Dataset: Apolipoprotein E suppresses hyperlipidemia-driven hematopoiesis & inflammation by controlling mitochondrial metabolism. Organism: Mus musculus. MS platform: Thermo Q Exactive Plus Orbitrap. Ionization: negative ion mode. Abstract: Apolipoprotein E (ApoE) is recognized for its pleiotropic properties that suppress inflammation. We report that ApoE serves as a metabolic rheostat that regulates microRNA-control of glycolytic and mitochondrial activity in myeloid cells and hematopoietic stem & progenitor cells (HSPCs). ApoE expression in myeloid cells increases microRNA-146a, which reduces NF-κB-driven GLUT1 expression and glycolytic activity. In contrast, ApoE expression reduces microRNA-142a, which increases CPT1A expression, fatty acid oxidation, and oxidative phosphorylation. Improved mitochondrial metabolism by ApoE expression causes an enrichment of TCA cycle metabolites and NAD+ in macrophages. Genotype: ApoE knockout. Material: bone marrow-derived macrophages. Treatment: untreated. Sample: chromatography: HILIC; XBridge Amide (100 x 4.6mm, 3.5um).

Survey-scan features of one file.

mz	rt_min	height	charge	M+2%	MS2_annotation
162.9401	4.41	3.4e6	-	-
89.0247	4.44	2.6e6	-	-	C3H5O3-
61.9883	4.47	1.2e8	1	1
60.0171	4.47	4.3e6	-	-
61.9883	4.49	1.1e8	1	1
61.9883	4.58	9.5e7	-	-
136.8918	4.64	2.8e6	-	-
89.0247	4.67	2.3e6	-	-	C3H5O3-
61.9883	4.69	7.2e7	-	-
61.9883	4.75	7.8e7	-	-
134.8948	4.81	1.8e7	-	-
121.0296	4.81	4.8e6	-	-
65.0145	4.81	1.3e6	-	-
136.8919	4.84	6.2e6	-	-
135.8949	4.84	2.0e6	1	33
145.0871	4.87	1.7e6	-	-
115.0765	4.93	1.2e6	-	-
89.0247	4.98	2.1e6	-	-
115.0038	5.04	3.1e6	1	-	C4H3O4-
116.9287	5.16	1.1e6	-	-
89.0247	5.19	2.2e6	-	-
65.0145	5.19	1.7e6	-	-
72.9933	5.21	1.1e6	-	-
100.0040	5.21	1.1e6	-	-
159.0664	5.24	3.7e6	-	-
157.0872	5.24	3.2e6	-	-
145.0872	5.24	2.5e6	-	-
159.1028	5.24	2.4e6	1	-
168.0668	5.24	1.3e6	1	-	pyridoxine, C8H11NO3 [M-H]-
301.0519	5.27	1.3e6	-	-
265.0750	5.30	3.4e6	1	3
78.9191	5.30	2.2e6	-	-
80.9171	5.33	2.7e6	-	-
60.0171	5.38	4.2e6	-	-
89.0247	5.41	2.1e6	-	-
78.9192	5.47	3.4e6	-	-
157.0871	5.50	4.6e6	1	-
78.9191	5.56	3.1e6	-	-
80.9171	5.61	3.5e6	-	-
89.0247	5.61	2.4e6	-	-
183.1028	5.67	1.4e6	1	-
121.0296	5.70	9.1e6	1	-
80.9172	5.70	3.6e6	-	-
78.9192	5.70	3.4e6	-	-
145.0508	5.82	2.4e7	1	1
145.0871	5.82	3.1e6	1	-
173.1185	5.88	8.9e6	1	1
143.0715	5.88	2.8e6	-	-
143.0715	5.96	3.2e6	1	-
227.1291	5.99	4.6e6	1	-
89.0247	5.99	2.9e6	-	-
241.1448	5.99	2.8e6	1	-
291.1451	5.99	1.3e6	1	-
87.0091	6.02	2.8e6	-	-
133.0508	6.02	1.7e6	-	-
161.0821	6.05	1.5e6	1	-
229.1447	6.08	3.0e6	1	-
189.1135	6.10	1.9e6	1	-
227.0928	6.10	1.3e6	1	-
141.0171	6.13	2.1e7	-	-
156.9910	6.13	8.8e6	-	-
157.0508	6.13	4.4e6	1	-
133.0508	6.13	4.2e6	1	-
185.0822	6.13	1.9e6	1	-
87.0091	6.19	5.8e6	-	-
203.0928	6.22	1.7e6	1	-
88.0407	6.22	1.3e6	1	-	C3H6NO2-
119.0351	6.25	1.0e7	-	-
156.9910	6.25	9.4e6	-	-
187.0978	6.25	2.0e6	1	-
129.0559	6.25	1.9e6	-	-
87.0091	6.31	6.2e6	1	-
116.0718	6.31	1.3e6	-	-	C5H10NO2-
131.0715	6.33	4.9e6	1	-
147.0665	6.33	1.2e6	1	-
60.0172	6.39	3.6e6	1	-
171.0665	6.39	3.4e6	1	-
217.0032	6.42	1.9e6	-	-
87.0090	6.45	6.7e6	-	-
133.0508	6.45	3.5e6	-	-
141.0171	6.48	2.4e7	-	-
156.9910	6.48	9.5e6	-	-
117.0558	6.48	4.0e6	1	-
155.0020	6.53	5.3e6	-	-
89.0247	6.53	3.4e6	-	-
187.0614	6.53	1.2e6	1	-
134.8948	6.56	2.3e6	-	-
112.0517	6.56	1.3e6	1	-
129.0559	6.59	3.8e6	1	-
158.9392	6.62	1.2e6	-	-
89.0247	6.65	3.5e6	-	-
88.0407	6.65	1.2e6	-	-
160.9357	6.70	1.9e6	-	-
138.9878	6.70	1.3e6	-	-
163.8405	6.73	6.5e6	-	-
165.8375	6.73	6.3e6	-	-
105.0172	6.73	4.5e6	-	-
167.8345	6.73	2.0e6	-	-
104.0209	6.73	1.7e6	-	-
164.8392	6.76	1.1e7	-	-
162.8427	6.76	8.2e6	-	-
166.8358	6.76	5.8e6	-	-
121.0314	6.76	2.0e6	1	-
168.8323	6.76	1.2e6	-	-
134.8948	6.82	7.6e6	-	-
136.8919	6.82	2.4e6	-	-
140.9942	6.82	1.6e6	1	32
174.9644	6.87	3.7e6	-	-
60.0171	6.87	3.0e6	-	-
92.9281	6.87	2.0e6	-	-
94.9252	6.87	1.3e6	-	-
176.9615	6.87	1.3e6	-	-
200.9608	6.87	1.1e6	1	32
130.8894	6.90	1.2e6	1	33
157.0369	6.96	1.1e6	1	-
61.9883	7.05	2.1e6	-	-
94.9906	7.11	1.9e6	-	-
70.9462	7.11	1.3e6	-	-
61.9883	7.14	2.3e6	-	-
89.0248	7.17	3.1e6	-	-
94.9906	7.23	2.4e6	-	-
96.9873	7.23	1.2e6	-	-
70.9462	7.26	1.9e6	-	-
72.9433	7.32	1.5e6	-	-
89.0247	7.34	6.4e6	-	-
61.9883	7.34	5.2e6	-	-
70.9462	7.37	2.5e6	-	-
61.9883	7.52	1.0e7	-	-
132.8680	7.54	1.5e6	-	-
195.9763	7.57	1.1e6	-	-
70.9462	7.60	4.1e6	-	-
140.9760	7.63	1.5e6	-	-
70.9462	7.66	5.1e6	-	-
142.9730	7.66	1.4e6	-	-
87.9729	7.66	1.1e6	-	-
61.9883	7.69	1.7e7	-	-
72.9433	7.69	3.9e6	-	-
89.0247	7.72	2.5e7	-	-
164.0122	7.72	2.1e6	-	-
134.8654	7.72	1.9e6	-	-
128.0354	7.74	4.4e7	1	1
117.0194	7.74	7.7e6	1	-	C4H5O4-
70.9462	7.74	3.4e6	-	-
132.8680	7.74	2.4e6	-	-
198.9545	7.74	1.1e6	-	-
208.9348	7.77	5.3e6	-	-
92.9280	7.77	4.6e6	-	-
94.9906	7.77	3.8e6	1	41
130.9574	7.77	3.4e6	-	-
243.0875	7.77	3.4e6	-	-
173.0044	7.77	3.3e6	-	-
94.9251	7.77	3.1e6	-	-
147.0664	7.77	2.6e6	-	-
201.1134	7.77	2.4e6	1	-
75.0089	7.77	2.1e6	-	-
174.9644	7.77	1.9e6	1	35
162.8426	7.77	1.9e6	-	-
131.0351	7.77	1.9e6	-	-
161.0457	7.77	1.8e6	-	-
164.8397	7.77	1.8e6	-	-
210.9317	7.77	1.8e6	-	-
116.0354	7.77	1.6e6	-	-
187.0977	7.77	1.5e6	1	-
252.9417	7.77	1.5e6	-	-
229.0484	7.77	1.5e6	-	-
257.1395	7.77	1.4e6	-	-
130.8893	7.77	1.2e6	-	-
215.0675	7.77	1.2e6	-	-
251.1057	7.77	1.2e6	-	-
276.9781	7.77	1.2e6	-	-
157.0507	7.77	1.1e6	-	-
218.1035	7.80	4.7e7	1	1	pantothenic acid, C9H17NO5 [M-H]-
254.0802	7.80	2.2e7	1	32
173.0821	7.80	1.9e7	1	-
215.1290	7.80	9.5e6	-	-
221.0124	7.80	4.8e6	-	-
307.1124	7.80	4.7e6	1	5
322.0775	7.80	2.9e6	1	-
108.9020	7.80	2.8e6	-	-
316.1212	7.80	2.0e6	1	-
215.0927	7.80	2.0e6	1	-
129.0558	7.80	2.0e6	-	-
110.8990	7.80	2.0e6	-	-
185.0822	7.80	1.9e6	1	-
115.0209	7.80	1.9e6	-	-
235.0452	7.80	1.3e6	-	-
351.1025	7.80	1.2e6	1	-
288.9861	7.80	1.2e6	-	-
387.0792	7.80	1.2e6	1	33
132.9544	7.80	1.2e6	-	-
187.0421	7.83	1.1e8	1	1
186.0458	7.83	2.9e7	1	23
159.0664	7.83	2.1e7	1	1
145.0507	7.83	2.3e6	1	-	C6H9O4-
89.0247	7.85	2.6e8	1	1
90.0279	7.85	8.9e6	-	-
125.0012	7.85	8.2e6	1	36
130.0511	7.85	2.4e6	1	-
87.0091	7.85	2.1e6	-	-
103.0400	7.85	1.8e6	-	-	C4H7O3-
146.9832	7.85	1.3e6	-	-
187.0486	7.85	1.2e6	-	-
89.0217	7.88	2.0e6	-	-
89.0277	7.88	1.5e6	1	97
130.0874	7.91	4.7e7	1	-	C6H12NO2-
134.8948	7.91	1.9e7	-	-
189.0406	7.91	7.9e6	1	-
136.8918	7.91	6.1e6	-	-
225.9994	7.91	1.5e6	1	-
115.0401	7.91	1.3e6	-	-	C5H7O3-
165.0194	7.94	9.7e7	1	1	C8H5O4-
121.0296	7.94	1.9e7	1	-
197.8081	7.94	5.6e6	1	48
195.8110	7.94	4.4e6	1	-
135.8949	7.94	2.0e6	1	32
133.0505	7.94	1.5e6	-	-
119.0350	7.99	1.2e7	-	-
155.0019	7.99	4.4e6	-	-
116.9725	7.99	2.6e6	-	-
153.8687	7.99	2.2e6	-	-
165.8375	7.99	1.7e6	-	-
132.9465	7.99	1.4e6	-	-
256.0594	7.99	1.4e6	1	33
88.0407	7.99	1.3e6	-	-
155.8658	7.99	1.3e6	-	-
160.0617	8.02	5.7e6	1	-
163.8405	8.02	2.2e6	-	-
201.0256	8.02	1.3e6	1	15
144.0667	8.02	1.3e6	1	-
187.0381	8.05	2.2e6	1	35
89.0247	8.08	4.5e7	-	-
134.8948	8.08	1.2e7	-	-
156.9910	8.08	1.1e7	-	-
148.0439	8.08	9.1e6	1	5
217.0032	8.08	2.3e6	-	-
116.9726	8.08	2.1e6	-	-
277.0072	8.11	1.3e6	-	-
75.0089	8.14	6.0e6	1	1
155.0019	8.16	5.1e6	-	-
201.1134	8.16	1.8e6	1	-
89.0247	8.19	3.9e7	-	-
75.0089	8.19	1.4e7	1	1
159.0107	8.19	2.7e6	-	-
193.0507	8.19	1.7e6	-	-
88.0407	8.25	1.7e6	-	-	C3H6NO2-
155.0019	8.31	6.9e6	-	-
215.0330	8.36	6.8e7	1	32
179.0563	8.36	9.1e6	1	1
88.0407	8.36	1.7e6	-	-	C3H6NO2-
161.0457	8.39	2.7e6	1	-
180.0668	8.47	1.8e7	1	-
75.0089	8.47	8.4e6	-	-
60.0171	8.47	3.7e6	-	-
75.0089	8.50	7.9e6	-	-
165.0195	8.50	7.8e6	-	-	C8H5O4-
116.0718	8.56	5.7e7	1	-
60.0171	8.56	3.7e6	-	-
117.0751	8.56	3.1e6	1	-
145.0508	8.61	1.4e7	1	-
159.0664	8.61	1.4e6	1	-
61.0180	8.64	2.2e6	-	-
125.0065	8.70	1.2e6	-	-
146.0460	8.73	1.1e7	1	1	C5H8NO4-
249.0222	8.73	5.2e6	1	8
217.0485	8.73	2.0e6	1	27
124.0021	8.73	1.3e6	-	-
257.0781	8.75	2.6e6	1	-	C10H13N2O6-
124.0112	8.75	1.3e6	1	101
124.0075	8.78	2.8e8	1	4	C2H7NO3S [M-H]-
128.0354	8.78	2.0e8	1	1
310.1146	8.78	1.2e7	1	2
125.0108	8.78	6.1e6	-	-
308.0990	8.78	4.6e6	1	-
306.0867	8.78	2.9e6	1	-
266.0702	8.78	2.3e6	1	4
125.0068	8.78	1.9e6	-	-
206.0106	8.78	1.6e6	-	-
286.9781	8.81	6.7e6	1	13
291.0060	8.81	4.7e6	1	7
124.0122	8.81	1.7e6	1	82
124.0023	8.81	1.5e6	-	-
226.0124	8.84	8.1e6	1	6
114.0561	8.84	2.2e6	1	-
197.9400	8.84	1.3e6	-	-
181.0719	8.87	3.0e7	1	1	C6H14O6 [M-H]-
221.9845	8.87	1.7e7	1	7
319.9618	8.87	2.2e6	1	17
241.0929	8.87	1.6e6	1	-
417.9390	8.89	2.1e6	1	23
515.9155	8.89	1.1e6	1	28
61.0180	8.92	2.0e6	-	-
156.9909	8.95	2.5e8	1	8
254.9680	8.95	1.4e7	1	14
352.9454	8.95	1.1e7	1	20
132.9465	8.95	6.0e6	1	34
60.0171	8.95	4.2e6	-	-
450.9224	8.95	3.9e6	1	28
101.0243	8.95	2.0e6	-	-
142.9753	8.95	1.4e6	-	-
156.9841	8.98	1.6e6	-	-
548.8986	8.98	1.2e6	1	37
336.9714	8.98	1.1e6	1	15
60.0171	9.03	3.7e6	-	-
435.0319	9.03	1.8e6	1	12
101.0244	9.06	5.5e6	-	-
337.0546	9.06	5.3e6	1	6
60.0171	9.09	3.9e6	-	-
179.0562	9.12	5.3e7	1	1
89.0247	9.12	2.3e7	-	-
119.0350	9.12	1.8e7	1	1
239.0773	9.12	1.8e7	1	2	C8H15O8-
113.0245	9.12	5.6e6	1	-
143.0350	9.12	4.4e6	1	-
131.0351	9.12	1.9e6	1	-
149.0456	9.12	1.5e6	1	-
215.0329	9.15	3.0e7	1	32
161.0456	9.15	8.7e6	1	-
269.0878	9.15	2.0e6	1	-
87.0090	9.15	1.5e6	-	-
299.0985	9.15	1.1e6	-	-
71.0139	9.17	3.7e6	-	-
116.9725	9.20	7.0e6	-	-
265.0749	9.20	3.3e6	1	6
301.0518	9.20	2.5e6	1	29
238.9940	9.20	2.0e6	-	-
321.0806	9.23	4.5e6	1	-
60.0171	9.23	4.1e6	1	-
320.9974	9.23	3.0e6	1	6
403.0840	9.23	1.4e6	1	-
141.0636	9.23	1.3e6	-	-
141.0106	9.26	4.5e6	-	-
135.0301	9.26	2.0e6	-	-
141.0073	9.26	1.5e6	-	-
187.0978	9.26	1.2e6	-	-
116.9725	9.28	1.1e7	1	35
127.0013	9.28	4.0e6	1	-
171.0277	9.31	1.4e6	-	-
280.9788	9.34	3.5e6	1	31
444.9854	9.34	2.3e6	-	-
198.9756	9.34	2.1e6	-	-
291.0076	9.34	1.4e6	-	-
140.9710	9.37	2.2e6	-	-
362.9822	9.39	3.2e6	1	36
141.0780	9.39	1.5e6	-	-
140.6726	9.39	1.2e6	-	-
119.0350	9.45	6.4e6	-	-
89.0247	9.45	3.7e6	-	-
140.9570	9.45	1.4e6	-	-
141.0244	9.47	2.8e6	-	-
141.0623	9.47	2.4e6	-	-
141.0358	9.47	1.1e6	-	-
116.9725	9.50	8.6e6	-	-
879.0518	9.50	3.1e6	-	-
526.9879	9.50	1.5e6	-	-
305.0379	9.50	1.4e6	-	-
141.3630	9.50	1.3e6	-	-
142.0203	9.53	3.4e7	-	-
223.0315	9.53	1.4e6	3	-
141.0081	9.53	1.4e6	-	-
140.9982	9.53	1.3e6	-	-
223.0292	9.53	1.2e6	-	-
756.0464	9.56	2.7e6	1	-
140.9721	9.56	2.4e6	-	-
635.0434	9.56	2.0e6	-	-
756.5483	9.56	1.1e6	-	-
469.0297	9.58	1.1e8	1	-
551.0318	9.58	6.8e7	1	4
797.0472	9.58	8.1e6	-	-
61.2282	9.58	2.7e6	-	-
838.0512	9.58	1.9e6	-	-
140.6711	9.58	1.4e6	-	-
387.0266	9.61	1.7e8	1	2
715.0427	9.61	2.3e7	1	6
306.0267	9.61	2.0e7	1	-
141.0112	9.61	5.5e6	-	-
141.0607	9.61	1.7e6	-	-
61.2274	9.61	1.3e6	-	-
633.0384	9.64	4.0e7	1	-
70.3402	9.64	1.4e6	-	-
140.9990	9.64	1.2e6	-	-
798.0506	9.66	1.8e6	1	-
387.0525	9.66	1.2e6	-	-
141.0369	9.66	1.2e6	-	-
119.0350	9.69	6.3e6	-	-
649.0121	9.69	2.0e6	-	-
190.0157	9.69	1.3e6	-	-
143.0211	9.72	5.6e6	-	-
567.0078	9.72	2.9e6	1	11
141.1913	9.72	1.9e6	-	-
141.0216	9.77	4.9e6	-	-
170.0436	9.80	1.1e7	1	-
88.0407	9.80	6.2e6	-	-
416.0533	9.80	3.0e6	1	-
498.0560	9.80	2.7e6	-	-
286.0604	9.80	2.4e6	-	-
580.0603	9.80	2.0e6	1	-
662.0645	9.80	1.5e6	-	-
140.9565	9.80	1.4e6	-	-
334.0500	9.83	3.0e6	1	-
252.0467	9.83	2.7e6	1	-
